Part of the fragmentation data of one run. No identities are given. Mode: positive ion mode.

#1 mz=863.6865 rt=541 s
{434.355, 27}
{433.351, 166}
{432.348, 573}
{387.346, 22}
{386.342, 82}
{324.253, 15}
{318.287, 14}
{317.285, 62}
{310.238, 18}
{296.223, 16}
{117.074, 58}
{116.071, 999}
{114.056, 15}

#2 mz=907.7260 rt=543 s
{476.350, 50}
{456.375, 51}
{455.372, 334}
{454.368, 999}
{398.306, 23}
{384.290, 24}
{372.290, 32}
{360.290, 31}
{358.275, 35}
{346.275, 48}
{344.259, 26}
{332.259, 59}
{318.244, 46}
{317.284, 87}
{304.228, 30}
{139.095, 67}
{138.092, 733}
{136.076, 68}
{122.068, 55}
{121.065, 582}
{109.101, 21}
{95.086, 21}

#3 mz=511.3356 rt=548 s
{511.335, 57}
{509.271, 53}
{476.358, 30}
{476.318, 31}
{237.110, 46}
{235.132, 33}
{209.080, 57}
{196.062, 72}
{195.059, 856}
{193.121, 38}
{181.087, 31}
{180.031, 74}
{179.038, 72}
{178.033, 999}
{166.041, 31}
{165.053, 29}
{163.073, 43}
{149.133, 33}
{144.082, 150}
{123.040, 72}
{121.099, 43}
{121.064, 30}

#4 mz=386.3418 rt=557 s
{386.343, 999}
{384.326, 34}
{384.171, 34}
{331.265, 39}
{311.148, 34}
{255.122, 101}
{237.107, 48}
{147.117, 50}
{144.081, 44}
{139.074, 49}
{138.069, 41}
{133.101, 83}
{131.085, 31}
{123.115, 37}
{123.085, 46}
{123.043, 109}
{121.100, 46}
{121.065, 34}
{119.085, 54}
{107.085, 69}
{97.104, 35}
{95.087, 69}

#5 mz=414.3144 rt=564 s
{378.335, 395}
{223.088, 383}
{209.079, 999}
{193.086, 318}
{179.068, 644}
{144.081, 781}
{137.058, 447}
{135.117, 419}
{123.081, 435}
{121.064, 314}
{95.053, 399}
{88.112, 765}

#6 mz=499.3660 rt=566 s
{499.367, 999}
{497.277, 6}
{311.147, 5}
{237.112, 6}
{211.096, 5}
{195.103, 7}
{181.081, 8}
{123.042, 8}
{88.112, 7}

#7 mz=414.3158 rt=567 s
{223.095, 460}
{193.085, 438}
{181.084, 522}
{181.052, 477}
{137.058, 494}
{123.042, 567}
{107.086, 999}

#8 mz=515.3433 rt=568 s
{513.377, 36}
{477.384, 39}
{461.364, 12}
{460.360, 31}
{271.113, 11}
{237.108, 13}
{195.103, 12}
{181.084, 18}
{179.071, 12}
{161.108, 60}
{159.091, 14}
{145.085, 114}
{144.081, 999}
{143.071, 11}
{132.078, 14}

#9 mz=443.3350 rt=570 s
{443.335, 999}
{311.146, 24}
{309.134, 25}
{261.128, 24}
{251.129, 27}
{237.109, 41}
{221.114, 25}
{209.075, 33}
{193.081, 23}
{183.063, 19}
{181.086, 24}
{179.104, 18}
{179.067, 20}
{177.089, 45}
{163.075, 19}
{144.080, 32}
{139.075, 22}
{137.059, 25}
{123.118, 23}
{123.081, 23}
{123.041, 63}
{121.063, 26}

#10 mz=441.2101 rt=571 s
{439.338, 174}
{311.152, 163}
{255.121, 288}
{253.108, 302}
{251.125, 214}
{237.114, 467}
{235.130, 466}
{223.095, 203}
{221.118, 196}
{197.079, 217}
{195.103, 167}
{193.086, 182}
{181.088, 233}
{169.049, 162}
{167.030, 160}
{163.072, 207}
{159.117, 174}
{144.083, 361}
{137.058, 368}
{123.089, 193}
{123.041, 999}
{121.063, 212}

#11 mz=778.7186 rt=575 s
{778.718, 999}
{762.698, 7}
{761.698, 13}
{760.708, 8}
{463.445, 5}
{462.442, 17}
{446.420, 5}
{445.416, 21}
{389.363, 10}
{388.358, 28}
{376.350, 12}
{375.346, 95}
{374.342, 359}

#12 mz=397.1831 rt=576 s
{397.184, 351}
{309.169, 303}
{209.080, 999}
{207.098, 278}
{193.082, 382}
{177.093, 275}
{165.053, 440}
{144.078, 278}
{137.057, 272}
{123.116, 300}
{123.042, 493}
{121.063, 300}
{109.101, 392}

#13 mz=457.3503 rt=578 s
{457.349, 999}
{455.335, 24}
{455.265, 31}
{374.342, 43}
{329.159, 23}
{253.140, 31}
{237.112, 37}
{235.130, 34}
{209.080, 77}
{197.077, 51}
{195.105, 23}
{181.083, 70}
{165.052, 25}
{164.079, 25}
{151.075, 25}
{144.080, 86}
{138.063, 34}
{123.040, 49}
{122.068, 23}
{121.103, 26}
{121.065, 64}
{97.066, 23}

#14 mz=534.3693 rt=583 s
{534.369, 181}
{532.389, 610}
{531.386, 999}
{500.400, 35}
{499.397, 290}
{498.395, 779}
{442.361, 50}
{441.351, 305}
{440.352, 941}
{387.310, 61}
{386.302, 279}
{374.302, 153}
{347.274, 35}
{346.272, 54}
{330.275, 42}
{290.250, 30}
{209.079, 30}
{197.079, 47}
{181.081, 43}
{137.058, 29}
{123.042, 79}
{122.106, 30}

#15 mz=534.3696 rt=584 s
{534.370, 164}
{532.392, 449}
{531.387, 762}
{531.263, 32}
{500.401, 49}
{499.395, 352}
{498.393, 999}
{473.400, 32}
{441.355, 321}
{440.351, 910}
{400.319, 36}
{387.311, 74}
{386.304, 343}
{374.301, 86}
{347.269, 29}
{346.276, 112}
{330.278, 30}
{237.109, 37}
{197.076, 33}
{181.083, 29}
{144.081, 45}
{123.044, 36}

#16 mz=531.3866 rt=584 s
{531.387, 999}
{529.425, 49}
{499.395, 55}
{498.392, 343}
{473.399, 22}
{441.353, 66}
{440.351, 328}
{386.305, 91}
{374.307, 34}
{346.273, 53}
{267.121, 15}
{255.122, 27}
{251.128, 22}
{211.097, 19}
{209.078, 24}
{195.102, 17}
{181.086, 26}
{165.053, 17}
{164.111, 14}
{144.081, 22}
{137.054, 28}
{123.042, 38}

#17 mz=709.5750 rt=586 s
{709.573, 999}
{707.494, 453}
{374.273, 102}
{373.272, 646}
{351.176, 40}
{341.160, 60}
{326.232, 58}
{323.150, 42}
{309.170, 36}
{307.151, 48}
{295.155, 37}
{253.104, 57}
{249.107, 39}
{211.096, 54}
{209.078, 59}
{197.078, 51}
{195.103, 44}
{193.087, 41}
{144.082, 44}
{123.044, 62}
{121.064, 42}
{116.072, 75}

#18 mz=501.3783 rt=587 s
{501.377, 999}
{499.359, 56}
{499.248, 38}
{424.358, 19}
{369.188, 19}
{295.156, 22}
{291.077, 18}
{271.116, 21}
{251.117, 17}
{237.111, 33}
{223.097, 18}
{221.114, 21}
{197.079, 16}
{181.084, 42}
{177.089, 17}
{165.051, 21}
{155.068, 22}
{139.074, 16}
{137.057, 23}
{123.042, 34}
{121.065, 17}
{95.050, 22}

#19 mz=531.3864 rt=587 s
{531.387, 999}
{529.423, 55}
{529.378, 24}
{529.263, 18}
{499.398, 72}
{498.394, 499}
{473.393, 15}
{441.355, 48}
{440.350, 305}
{414.334, 16}
{400.321, 16}
{386.302, 58}
{374.300, 86}
{346.271, 77}
{283.117, 14}
{255.122, 15}
{211.092, 17}
{197.081, 47}
{144.080, 27}
{139.075, 14}
{123.044, 23}
{95.086, 17}

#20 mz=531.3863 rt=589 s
{531.385, 999}
{529.423, 53}
{529.318, 13}
{529.272, 12}
{528.393, 11}
{499.399, 27}
{498.393, 182}
{441.352, 21}
{440.349, 114}
{386.305, 77}
{349.179, 11}
{291.116, 13}
{267.120, 19}
{211.094, 20}
{197.077, 29}
{195.097, 11}
{193.084, 18}
{181.083, 21}
{144.080, 20}
{137.057, 20}
{123.042, 27}
{107.085, 14}

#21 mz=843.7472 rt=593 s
{442.365, 25}
{440.366, 67}
{406.396, 37}
{405.393, 286}
{404.389, 999}
{348.325, 28}
{334.311, 26}
{324.326, 22}
{322.310, 41}
{317.284, 47}
{310.312, 36}
{308.297, 36}
{296.297, 61}
{294.280, 30}
{282.280, 71}
{280.264, 26}
{268.264, 56}
{254.248, 39}
{240.233, 28}
{123.118, 24}
{109.101, 22}
{88.112, 159}

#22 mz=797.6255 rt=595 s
{797.627, 346}
{795.610, 59}
{795.561, 22}
{794.499, 11}
{764.662, 38}
{763.662, 104}
{762.656, 492}
{761.652, 999}
{760.636, 105}
{480.332, 11}
{445.362, 22}
{444.359, 105}
{428.355, 27}
{427.352, 168}
{426.349, 469}
{408.339, 14}
{390.301, 27}
{333.278, 17}
{295.154, 11}
{193.086, 16}
{112.087, 82}
{95.060, 54}

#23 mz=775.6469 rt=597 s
{775.638, 153}
{773.624, 88}
{741.682, 63}
{741.514, 80}
{740.674, 194}
{739.671, 376}
{722.664, 213}
{721.662, 393}
{459.353, 73}
{457.354, 196}
{440.327, 86}
{439.343, 54}
{422.383, 59}
{421.380, 242}
{408.404, 260}
{407.401, 999}
{404.365, 141}
{403.369, 375}
{391.377, 159}
{390.373, 554}
{386.345, 196}
{374.343, 252}

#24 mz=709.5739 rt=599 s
{709.575, 999}
{707.575, 23}
{707.491, 264}
{707.409, 20}
{609.494, 16}
{383.174, 15}
{375.273, 17}
{374.274, 112}
{373.272, 411}
{367.208, 12}
{351.153, 18}
{309.166, 20}
{295.157, 15}
{267.119, 16}
{255.123, 19}
{253.105, 17}
{209.077, 14}
{197.077, 12}
{195.097, 16}
{193.085, 32}
{137.057, 15}
{123.041, 36}

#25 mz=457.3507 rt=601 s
{457.351, 999}
{455.333, 34}
{281.138, 24}
{261.130, 35}
{253.102, 19}
{237.110, 23}
{235.132, 25}
{223.095, 35}
{209.076, 26}
{197.078, 54}
{195.102, 21}
{183.063, 35}
{181.083, 20}
{179.112, 21}
{165.052, 19}
{144.081, 39}
{138.064, 26}
{137.058, 76}
{123.080, 20}
{123.042, 90}
{121.104, 23}
{121.064, 49}

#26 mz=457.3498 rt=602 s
{457.350, 999}
{455.206, 26}
{329.161, 25}
{325.161, 25}
{295.155, 27}
{269.137, 24}
{267.123, 52}
{253.102, 25}
{251.127, 30}
{237.107, 31}
{223.097, 30}
{197.078, 53}
{195.097, 33}
{183.066, 40}
{181.085, 42}
{179.106, 23}
{144.082, 36}
{137.058, 28}
{123.042, 64}
{121.065, 29}
{89.966, 22}
{88.116, 24}

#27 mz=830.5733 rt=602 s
{830.564, 20}
{828.622, 30}
{797.600, 22}
{796.589, 78}
{795.601, 98}
{794.592, 164}
{759.624, 25}
{758.617, 48}
{462.310, 71}
{461.314, 83}
{460.308, 233}
{443.349, 44}
{442.346, 166}
{426.341, 74}
{425.336, 309}
{424.332, 999}
{407.329, 22}
{406.326, 30}
{402.374, 20}
{209.079, 19}
{112.086, 145}
{95.060, 114}

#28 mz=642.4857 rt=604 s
{639.541, 83}
{379.342, 80}
{378.340, 165}
{360.332, 92}
{329.160, 54}
{308.294, 42}
{299.279, 188}
{298.274, 999}
{295.149, 53}
{292.236, 47}
{291.232, 117}
{240.195, 43}
{237.108, 61}
{209.077, 42}
{179.067, 50}
{149.135, 53}
{137.094, 42}
{137.057, 48}
{135.116, 48}
{123.042, 64}
{91.055, 58}
{88.112, 268}

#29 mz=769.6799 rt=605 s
{769.678, 227}
{767.504, 26}
{453.398, 66}
{452.392, 309}
{451.389, 999}
{435.380, 27}
{434.381, 88}
{433.378, 195}
{415.367, 38}
{407.402, 25}
{390.369, 29}
{389.360, 73}
{388.359, 154}
{381.286, 25}
{329.157, 24}
{237.111, 24}
{181.083, 34}
{133.097, 44}
{123.043, 35}
{121.064, 25}
{116.070, 60}
{115.088, 331}

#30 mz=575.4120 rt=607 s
{575.413, 999}
{573.474, 54}
{573.409, 29}
{573.317, 22}
{572.473, 16}
{539.431, 31}
{538.421, 97}
{441.353, 31}
{440.349, 104}
{329.155, 18}
{307.159, 12}
{277.141, 13}
{255.120, 17}
{235.135, 12}
{225.076, 13}
{223.091, 13}
{197.078, 14}
{195.100, 14}
{193.087, 16}
{181.083, 15}
{132.989, 12}
{123.042, 22}

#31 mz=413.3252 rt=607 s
{413.325, 999}
{411.203, 27}
{251.125, 39}
{223.093, 51}
{209.077, 58}
{207.102, 27}
{195.100, 53}
{181.085, 50}
{179.064, 35}
{144.088, 40}
{123.040, 56}
{121.061, 43}

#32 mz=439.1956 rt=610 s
{437.216, 806}
{321.170, 366}
{267.122, 408}
{255.122, 565}
{251.123, 653}
{249.111, 496}
{237.114, 575}
{223.092, 669}
{221.116, 637}
{209.078, 673}
{205.085, 405}
{197.081, 735}
{193.086, 506}
{181.085, 542}
{179.068, 460}
{177.088, 532}
{165.053, 460}
{163.072, 454}
{144.081, 943}
{137.056, 486}
{123.042, 999}
{121.062, 748}

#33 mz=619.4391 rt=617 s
{619.440, 999}
{617.523, 32}
{617.472, 40}
{617.315, 30}
{558.485, 16}
{541.016, 19}
{540.005, 97}
{477.984, 26}
{415.976, 16}
{413.981, 26}
{329.157, 24}
{300.289, 31}
{282.281, 36}
{221.115, 16}
{197.083, 18}
{195.101, 26}
{193.084, 28}
{181.081, 29}
{179.111, 17}
{144.082, 30}
{137.056, 23}
{123.044, 25}

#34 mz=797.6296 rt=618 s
{797.631, 605}
{795.549, 12}
{764.666, 17}
{763.661, 109}
{762.659, 525}
{761.654, 999}
{760.639, 20}
{759.640, 23}
{733.656, 23}
{426.348, 12}
{123.044, 14}

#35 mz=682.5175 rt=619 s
{679.565, 63}
{679.468, 36}
{419.374, 40}
{418.369, 157}
{401.361, 67}
{400.358, 219}
{348.325, 105}
{331.264, 102}
{313.253, 64}
{308.294, 51}
{299.280, 188}
{298.276, 999}
{237.111, 37}
{175.150, 50}
{147.115, 56}
{145.104, 42}
{137.058, 35}
{133.103, 50}
{123.042, 58}
{119.086, 42}
{109.102, 36}
{88.113, 274}

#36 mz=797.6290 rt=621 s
{797.629, 556}
{795.543, 16}
{764.658, 15}
{763.659, 122}
{762.655, 505}
{761.652, 999}
{760.638, 30}
{759.638, 41}
{733.659, 19}

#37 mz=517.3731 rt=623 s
{517.371, 999}
{515.443, 114}
{515.362, 48}
{515.287, 23}
{459.273, 12}
{325.161, 18}
{309.167, 17}
{255.119, 21}
{251.125, 17}
{237.110, 32}
{223.092, 29}
{209.076, 13}
{207.097, 13}
{197.080, 24}
{193.084, 14}
{184.168, 15}
{183.062, 25}
{181.082, 29}
{179.070, 16}
{138.065, 14}
{137.059, 25}
{123.042, 35}

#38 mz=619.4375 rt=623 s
{619.438, 999}
{617.510, 21}
{617.420, 38}
{617.332, 20}
{616.542, 19}
{558.009, 27}
{540.003, 61}
{477.989, 23}
{413.975, 21}
{393.968, 18}
{369.194, 18}
{331.962, 22}
{313.164, 15}
{283.118, 15}
{263.126, 16}
{251.090, 20}
{237.111, 20}
{209.079, 18}
{197.076, 25}
{193.088, 16}
{144.082, 15}
{123.040, 31}

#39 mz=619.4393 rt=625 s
{619.439, 999}
{617.545, 24}
{617.472, 50}
{617.386, 16}
{617.310, 24}
{616.526, 30}
{558.004, 15}
{540.005, 75}
{477.992, 39}
{455.986, 16}
{440.351, 20}
{373.964, 16}
{311.153, 21}
{291.156, 15}
{255.121, 18}
{237.109, 14}
{209.080, 31}
{197.076, 14}
{181.088, 40}
{179.066, 15}
{137.089, 16}
{137.059, 15}

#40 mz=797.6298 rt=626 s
{797.630, 578}
{795.721, 35}
{795.666, 70}
{795.553, 38}
{794.669, 62}
{764.673, 25}
{763.663, 130}
{762.656, 499}
{761.653, 999}
{760.638, 60}
{759.640, 90}
{733.651, 31}
{426.348, 22}
{395.260, 22}
{390.301, 56}
{333.285, 25}
{315.271, 37}
{295.154, 25}
{267.119, 24}
{193.085, 24}
{137.059, 46}
{123.043, 28}

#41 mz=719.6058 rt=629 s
{719.607, 999}
{717.583, 28}
{717.429, 29}
{716.559, 26}
{703.406, 24}
{702.412, 19}
{670.410, 41}
{669.406, 22}
{389.262, 25}
{378.341, 27}
{374.275, 19}
{360.333, 18}
{338.310, 24}
{323.146, 22}
{237.110, 28}
{211.096, 24}
{197.083, 23}
{193.083, 18}
{181.084, 36}
{138.065, 28}
{123.042, 49}
{88.112, 23}

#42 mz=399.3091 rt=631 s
{399.310, 999}
{397.290, 25}
{397.220, 29}
{397.187, 22}
{311.149, 15}
{271.112, 17}
{267.122, 33}
{255.125, 17}
{238.108, 17}
{237.112, 16}
{211.098, 16}
{209.079, 57}
{197.080, 31}
{195.100, 17}
{193.078, 26}
{181.085, 59}
{179.106, 23}
{165.050, 16}
{163.074, 20}
{139.074, 24}
{123.041, 59}
{121.063, 30}

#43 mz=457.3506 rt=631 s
{457.350, 999}
{455.339, 22}
{395.200, 16}
{267.123, 26}
{255.115, 47}
{253.138, 27}
{253.105, 17}
{251.127, 28}
{251.089, 23}
{237.110, 31}
{235.132, 26}
{223.096, 15}
{209.081, 45}
{197.077, 34}
{195.099, 24}
{193.082, 38}
{181.084, 53}
{150.062, 16}
{137.057, 41}
{123.042, 82}
{121.064, 33}

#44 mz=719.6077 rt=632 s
{719.607, 999}
{717.566, 19}
{717.500, 14}
{717.377, 6}
{716.567, 10}
{649.455, 6}
{389.268, 18}
{387.253, 9}
{381.191, 7}
{269.136, 7}
{255.123, 10}
{253.143, 7}
{249.151, 6}
{237.113, 7}
{223.094, 7}
{211.096, 7}
{209.081, 7}
{197.075, 8}
{195.100, 9}
{193.083, 6}
{179.067, 10}
{123.043, 25}

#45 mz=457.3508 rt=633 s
{457.352, 999}
{455.334, 23}
{329.156, 19}
{282.142, 20}
{255.123, 23}
{253.141, 32}
{251.089, 21}
{237.112, 52}
{223.094, 20}
{221.118, 25}
{197.077, 24}
{195.099, 17}
{191.065, 20}
{181.085, 25}
{169.090, 16}
{165.053, 25}
{164.082, 21}
{163.076, 23}
{137.059, 30}
{123.040, 52}
{121.064, 42}
{88.113, 21}

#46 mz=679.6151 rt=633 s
{679.611, 368}
{677.480, 999}
{406.389, 251}
{405.386, 917}
{389.360, 213}
{388.360, 622}
{365.349, 73}
{364.342, 182}
{363.338, 979}
{362.282, 64}
{351.179, 45}
{347.314, 163}
{346.312, 619}
{308.294, 155}
{298.274, 192}
{278.148, 54}
{271.117, 49}
{177.088, 55}
{137.058, 78}
{123.043, 116}
{107.086, 49}
{88.114, 61}

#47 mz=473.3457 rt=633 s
{473.346, 999}
{471.329, 52}
{471.289, 29}
{305.158, 12}
{267.123, 14}
{253.157, 13}
{253.104, 12}
{223.095, 17}
{221.118, 15}
{209.080, 39}
{197.082, 16}
{193.086, 22}
{181.085, 22}
{153.053, 22}
{144.082, 37}
{123.043, 34}
{121.063, 25}

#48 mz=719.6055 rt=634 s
{719.605, 999}
{717.560, 32}
{717.505, 23}
{716.578, 40}
{389.264, 24}
{387.252, 30}
{357.152, 18}
{353.193, 15}
{305.140, 17}
{293.134, 16}
{267.121, 15}
{251.127, 20}
{221.119, 17}
{211.095, 16}
{209.077, 19}
{197.078, 25}
{193.084, 18}
{183.063, 22}
{181.083, 20}
{179.070, 14}
{123.042, 35}
{88.116, 16}

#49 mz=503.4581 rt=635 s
{501.376, 999}
{445.321, 20}
{295.155, 23}
{283.118, 12}
{277.178, 13}
{251.123, 16}
{211.098, 14}
{201.048, 11}
{197.079, 22}
{195.101, 18}
{193.082, 13}
{181.083, 35}
{169.169, 51}
{137.056, 29}
{124.047, 14}
{123.041, 26}
{114.112, 11}
{113.106, 18}
{109.065, 13}
{100.097, 11}
{99.092, 21}
{82.066, 11}

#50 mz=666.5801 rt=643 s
{666.577, 999}
{664.468, 426}
{663.464, 711}
{377.158, 23}
{367.175, 45}
{365.159, 27}
{351.173, 26}
{331.282, 79}
{331.228, 23}
{330.276, 520}
{323.147, 39}
{307.190, 27}
{293.137, 27}
{281.099, 24}
{251.123, 51}
{237.109, 79}
{207.102, 22}
{197.078, 26}
{195.096, 24}
{181.083, 52}
{177.088, 26}
{123.041, 73}

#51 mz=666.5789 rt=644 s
{666.578, 999}
{664.466, 380}
{663.463, 705}
{381.189, 25}
{337.161, 26}
{331.281, 131}
{330.278, 558}
{323.149, 44}
{311.290, 32}
{307.158, 35}
{305.174, 27}
{295.110, 27}
{293.137, 41}
{267.122, 32}
{237.112, 56}
{235.132, 47}
{209.079, 42}
{197.078, 32}
{193.083, 34}
{181.082, 28}
{137.057, 42}
{123.042, 87}

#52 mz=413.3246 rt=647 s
{413.325, 999}
{411.312, 27}
{411.164, 18}
{325.163, 20}
{283.120, 26}
{255.122, 18}
{251.118, 18}
{223.091, 25}
{217.110, 19}
{209.078, 47}
{193.083, 31}
{137.055, 28}
{123.043, 56}
{121.064, 19}

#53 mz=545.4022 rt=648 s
{545.402, 999}
{543.445, 36}
{543.399, 36}
{543.347, 22}
{543.270, 16}
{543.228, 12}
{323.141, 12}
{283.116, 13}
{255.124, 18}
{253.142, 11}
{247.169, 14}
{237.110, 11}
{211.093, 14}
{209.078, 27}
{205.086, 12}
{195.100, 22}
{181.086, 14}
{179.071, 21}
{137.056, 11}
{132.987, 13}
{124.050, 12}
{123.041, 37}

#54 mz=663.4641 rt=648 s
{663.466, 999}
{661.544, 22}
{661.434, 38}
{661.401, 36}
{661.357, 28}
{365.195, 17}
{335.188, 16}
{333.202, 19}
{330.279, 29}
{323.147, 23}
{321.133, 19}
{311.291, 16}
{307.153, 37}
{295.153, 19}
{291.160, 16}
{279.122, 16}
{267.120, 16}
{253.139, 24}
{193.084, 24}
{181.080, 24}
{137.058, 18}
{123.042, 58}

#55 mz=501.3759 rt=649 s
{501.377, 999}
{499.256, 15}
{447.345, 18}
{369.187, 16}
{309.167, 14}
{295.152, 25}
{255.120, 34}
{237.146, 14}
{237.109, 27}
{235.132, 18}
{223.096, 26}
{209.078, 28}
{197.079, 42}
{195.101, 39}
{193.084, 19}
{181.085, 48}
{179.105, 16}
{177.127, 15}
{177.090, 19}
{124.044, 16}
{123.042, 33}
{121.063, 14}

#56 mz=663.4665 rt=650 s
{663.466, 999}
{661.455, 33}
{661.337, 22}
{660.563, 18}
{385.187, 19}
{381.182, 19}
{329.160, 19}
{321.133, 19}
{307.151, 25}
{305.135, 20}
{293.098, 20}
{279.154, 26}
{267.114, 19}
{251.130, 31}
{209.080, 26}
{197.078, 22}
{181.084, 37}
{179.066, 19}
{153.051, 18}
{137.054, 34}
{123.039, 42}
{121.067, 19}

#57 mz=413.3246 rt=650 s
{413.324, 999}
{411.273, 25}
{411.190, 31}
{339.149, 23}
{267.123, 25}
{255.125, 29}
{253.147, 20}
{253.103, 35}
{237.111, 42}
{223.093, 59}
{210.083, 28}
{209.079, 76}
{197.079, 34}
{195.100, 26}
{183.062, 31}
{181.083, 36}
{179.068, 26}
{177.089, 20}
{165.048, 23}
{137.058, 34}
{125.021, 21}
{123.041, 103}

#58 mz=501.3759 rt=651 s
{501.376, 999}
{499.366, 27}
{499.295, 19}
{499.242, 12}
{369.186, 13}
{295.154, 18}
{293.135, 20}
{255.122, 19}
{239.091, 14}
{237.112, 21}
{235.136, 15}
{221.118, 22}
{211.094, 13}
{209.077, 13}
{197.079, 28}
{195.099, 24}
{193.083, 19}
{181.080, 30}
{164.079, 15}
{137.057, 34}
{123.041, 29}
{121.062, 26}

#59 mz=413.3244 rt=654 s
{413.325, 999}
{411.304, 20}
{411.202, 27}
{325.164, 26}
{281.139, 32}
{267.121, 21}
{265.103, 23}
{255.120, 20}
{253.103, 23}
{223.095, 51}
{211.096, 23}
{210.079, 19}
{209.077, 30}
{207.102, 28}
{183.063, 30}
{181.082, 21}
{137.055, 39}
{123.041, 19}

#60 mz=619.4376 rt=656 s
{619.439, 999}
{617.546, 13}
{617.448, 29}
{617.387, 17}
{617.335, 21}
{616.552, 14}
{540.008, 42}
{349.159, 14}
{329.163, 17}
{261.147, 11}
{253.104, 18}
{251.126, 15}
{251.083, 15}
{249.147, 12}
{237.108, 12}
{223.099, 14}
{197.074, 18}
{193.085, 14}
{181.082, 18}
{179.072, 12}
{137.060, 19}
{123.041, 18}

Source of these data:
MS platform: maXis
This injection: run type: standard; material: synthetic N-acyl amide mixture from C22:3 fatty acid; method: LC-MS/MS positive mode, maXis Q-ToF
Project: Synthetic mixtures of acyl amides
